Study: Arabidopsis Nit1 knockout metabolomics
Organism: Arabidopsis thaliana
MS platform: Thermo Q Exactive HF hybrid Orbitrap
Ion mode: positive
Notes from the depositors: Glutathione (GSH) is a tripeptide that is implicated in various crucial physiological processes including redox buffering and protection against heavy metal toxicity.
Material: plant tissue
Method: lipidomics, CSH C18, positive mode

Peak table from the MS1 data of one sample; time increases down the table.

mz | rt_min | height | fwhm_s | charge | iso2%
442.2779 | 2.21 | 5.7e5 | 3 | 1 | -
720.4821 | 2.22 | 8.4e5 | 4 | 1 | 12
797.4458 | 2.24 | 2.3e6 | 4 | 1 | -
792.4904 | 2.24 | 1.2e6 | 3 | 1 | -
650.4401 | 2.24 | 7.7e5 | 6 | 1 | 5
581.3995 | 2.24 | 7.2e5 | 3 | 1 | -
247.1667 | 2.24 | 5.1e5 | 170 | - | -
482.4057 | 2.27 | 5.2e5 | 3 | 1 | -
801.4769 | 2.28 | 3.7e6 | 2 | 1 | 14
181.1225 | 2.28 | 2.9e6 | 3 | 1 | -
260.2376 | 2.28 | 1.2e6 | 3 | 1 | -
646.4844 | 2.28 | 9.3e5 | 2 | 1 | 14
796.5215 | 2.28 | 8.6e5 | 3 | 1 | 11
438.3795 | 2.28 | 7.9e5 | 3 | 1 | -
861.4541 | 2.28 | 5.6e5 | 2 | 1 | 35
376.3060 | 2.28 | 5.2e5 | 2 | - | -
256.2637 | 2.29 | 3.2e6 | 3 | 1 | -
427.3034 | 2.29 | 7.8e5 | 4 | 1 | -
394.3532 | 2.31 | 6.0e5 | 4 | 1 | -
507.2723 | 2.31 | 8.9e5 | 2 | 1 | -
678.4353 | 2.31 | 8.3e5 | 3 | 1 | -
387.2799 | 2.31 | 7.7e5 | 2 | 1 | -
485.2901 | 2.31 | 5.8e5 | 4 | 1 | -
350.3268 | 2.31 | 5.4e5 | 3 | 1 | -
814.5236 | 2.32 | 8.7e5 | 4 | 1 | 14
420.3322 | 2.33 | 5.0e5 | 3 | 1 | -
324.3627 | 2.34 | 9.1e5 | 3 | 1 | -
312.3627 | 2.38 | 2.0e6 | 2 | 1 | -
827.4918 | 2.38 | 1.9e6 | 2 | 1 | 25
563.2660 | 2.38 | 1.1e6 | 3 | 1 | -
799.4613 | 2.38 | 9.2e5 | 3 | 1 | -
702.4714 | 2.38 | 6.1e5 | 4 | 1 | -
424.2637 | 2.38 | 1.9e6 | 3 | 1 | 5
360.3473 | 2.39 | 9.1e5 | 4 | 1 | -
623.4076 | 2.40 | 5.3e6 | 4 | 1 | 12
565.4045 | 2.40 | 5.0e6 | 4 | 1 | 10
181.1224 | 2.40 | 2.4e6 | 4 | 1 | -
283.2058 | 2.40 | 6.7e5 | 3 | 2 | -
599.4102 | 2.41 | 1.3e6 | 6 | - | -
315.2897 | 2.41 | 7.0e5 | 3 | 1 | -
924.1181 | 2.41 | 6.0e5 | 2 | 2 | -
265.2527 | 2.41 | 4.8e5 | 3 | - | -
772.4769 | 2.41 | 1.5e6 | 3 | 1 | 12
825.4769 | 2.42 | 1.3e6 | 8 | 1 | -
617.4206 | 2.42 | 7.8e5 | 6 | - | -
822.4905 | 2.42 | 7.1e5 | 3 | 1 | -
833.4223 | 2.42 | 6.7e5 | 4 | 1 | 44
796.5218 | 2.43 | 1.3e6 | 3 | 1 | 16
497.3632 | 2.43 | 5.5e5 | 3 | 1 | -
1064.0947 | 2.44 | 4.8e5 | 18 | - | -
415.2999 | 2.45 | 1.9e6 | 2 | 1 | -
353.2666 | 2.46 | 7.7e5 | 2 | 1 | -
313.2740 | 2.47 | 1.0e6 | 3 | 1 | -
214.0994 | 2.47 | 8.2e5 | 5 | - | -
330.3005 | 2.47 | 6.7e5 | 3 | 1 | -
680.4872 | 2.48 | 3.3e6 | 3 | 1 | 10
301.1413 | 2.48 | 3.0e6 | 9 | 1 | -
284.3314 | 2.48 | 2.0e6 | 4 | 1 | -
430.3895 | 2.48 | 9.2e5 | 2 | 1 | -
799.4612 | 2.49 | 1.6e6 | 3 | 1 | -
794.5055 | 2.49 | 7.6e5 | 3 | 1 | -
282.2794 | 2.50 | 5.8e5 | 3 | 1 | -
354.3370 | 2.51 | 7.3e5 | 3 | 1 | -
654.3328 | 2.51 | 5.6e5 | 3 | 1 | -
758.4610 | 2.52 | 9.8e5 | 2 | 1 | -
513.3581 | 2.52 | 8.2e5 | 2 | 1 | -
826.5238 | 2.53 | 5.3e6 | 4 | 1 | 15
565.4046 | 2.53 | 7.7e5 | 4 | - | -
214.0802 | 2.54 | 1.3e6 | 26 | - | -
270.2795 | 2.55 | 6.5e5 | 3 | 1 | -
421.2542 | 2.57 | 7.1e5 | 5 | - | -
483.2250 | 2.57 | 4.7e5 | 5 | 1 | -
239.2369 | 2.58 | 5.3e5 | 4 | 1 | -
683.5442 | 2.59 | 3.2e6 | 3 | 1 | 8
313.2738 | 2.59 | 3.1e6 | 3 | 1 | -
745.5147 | 2.59 | 1.1e6 | 3 | 1 | 11
369.2403 | 2.59 | 6.8e5 | 4 | 1 | -
802.5234 | 2.59 | 6.1e5 | 3 | 1 | -
481.3681 | 2.59 | 5.5e5 | 3 | 1 | -
140.0683 | 2.59 | 5.0e5 | 4 | - | -
735.4862 | 2.59 | 5.0e5 | 4 | 1 | 39
593.2764 | 2.60 | 1.8e6 | 3 | 1 | 12
660.4219 | 2.60 | 1.7e6 | 4 | 1 | 9
679.4190 | 2.62 | 2.4e6 | 3 | 1 | 13
674.4637 | 2.62 | 1.9e6 | 3 | 1 | 15
869.3994 | 2.62 | 6.0e5 | 3 | 1 | 59
682.4037 | 2.62 | 5.6e5 | 4 | 1 | -
415.2371 | 2.62 | 5.5e5 | 6 | 1 | -
600.4177 | 2.63 | 3.4e6 | 4 | - | -
799.4612 | 2.63 | 2.1e6 | 3 | 1 | -
150.3535 | 2.63 | 9.1e5 | 2 | - | -
150.3574 | 2.63 | 5.9e5 | 2 | - | -
285.2216 | 2.63 | 5.8e5 | 4 | 1 | -
794.5059 | 2.63 | 5.0e5 | 4 | 1 | -
801.4766 | 2.63 | 4.2e6 | 3 | 1 | 14
806.4584 | 2.63 | 1.3e6 | 3 | 1 | 13
796.5215 | 2.63 | 9.6e5 | 4 | 1 | -
696.4817 | 2.65 | 6.1e5 | 3 | 1 | -
778.5112 | 2.68 | 2.1e6 | 2 | 1 | 14
599.4324 | 2.68 | 7.4e5 | 2 | - | -
